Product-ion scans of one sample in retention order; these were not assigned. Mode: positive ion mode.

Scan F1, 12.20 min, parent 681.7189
| M/Z | relative abundance |
| :-: | :-: |
| 87.049 | 88 |
| 117.097 | 100 |
| 133.090 | 46 |
| 158.969 | 41 |
| 216.926 | 44 |
| 226.954 | 79 |
| 331.211 | 46 |
| 375.238 | 40 |
| 380.247 | 46 |
| 389.249 | 50 |
| 393.215 | 55 |
| 409.271 | 56 |
| 431.282 | 55 |
| 438.290 | 72 |
| 439.285 | 42 |
| 440.277 | 40 |
| 447.290 | 63 |
| 460.310 | 41 |
| 467.306 | 96 |
| 467.811 | 42 |
| 496.324 | 44 |
| 496.835 | 40 |
| 505.331 | 56 |
| 518.348 | 77 |
| 525.355 | 53 |
| 547.861 | 43 |
| 554.379 | 76 |
| 554.881 | 50 |
| 563.370 | 55 |
| 583.400 | 44 |
| 584.384 | 50 |
| 614.893 | 40 |
| 665.961 | 49 |
| 666.211 | 74 |
| 670.455 | 68 |
| 679.462 | 66 |

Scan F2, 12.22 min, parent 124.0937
| M/Z | relative abundance |
| :-: | :-: |
| 83.067 | 27 |
| 107.067 | 5 |
| 121.094 | 7 |
| 122.101 | 15 |
| 124.092 | 100 |

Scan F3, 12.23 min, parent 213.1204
| M/Z | relative abundance |
| :-: | :-: |
| 145.079 | 2 |
| 146.089 | 4 |
| 173.098 | 12 |
| 198.093 | 4 |
| 213.117 | 100 |

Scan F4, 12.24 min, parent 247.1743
| M/Z | relative abundance |
| :-: | :-: |
| 107.066 | 6 |
| 124.092 | 100 |
| 125.093 | 4 |
| 148.092 | 27 |
| 165.118 | 10 |

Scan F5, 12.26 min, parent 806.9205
| M/Z | relative abundance |
| :-: | :-: |
| 87.051 | 38 |
| 99.087 | 29 |
| 108.091 | 29 |
| 115.080 | 30 |
| 117.096 | 78 |
| 133.090 | 18 |
| 137.113 | 19 |
| 157.128 | 59 |
| 175.138 | 100 |
| 186.127 | 31 |
| 216.926 | 23 |
| 226.955 | 38 |
| 233.179 | 36 |
| 243.946 | 20 |
| 387.234 | 24 |
| 405.251 | 24 |
| 417.269 | 24 |
| 438.282 | 19 |
| 446.283 | 23 |
| 447.296 | 20 |
| 463.293 | 27 |
| 475.302 | 21 |
| 489.318 | 19 |
| 505.333 | 21 |
| 521.324 | 22 |
| 533.346 | 19 |
| 554.384 | 19 |
| 562.881 | 19 |
| 563.375 | 25 |
| 591.392 | 20 |
| 621.423 | 27 |
| 649.430 | 22 |
| 679.465 | 20 |
| 737.495 | 23 |
| 753.492 | 36 |
| 795.539 | 30 |

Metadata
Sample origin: Mus musculus
Acquired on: impact
Study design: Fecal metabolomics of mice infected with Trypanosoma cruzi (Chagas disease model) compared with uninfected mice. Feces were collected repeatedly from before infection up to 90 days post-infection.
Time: day 64 post-infection
Treatment: uninfected control
Infection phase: post
Material: feces
Health: healthy
Extract: 50% methanol
Method: LC-MS C18 positive ESI, maXis Impact
Latitude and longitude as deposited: 32.84 N, 117.26 W
Keywords: Chagas, fecal, Trypanosoma cruzi
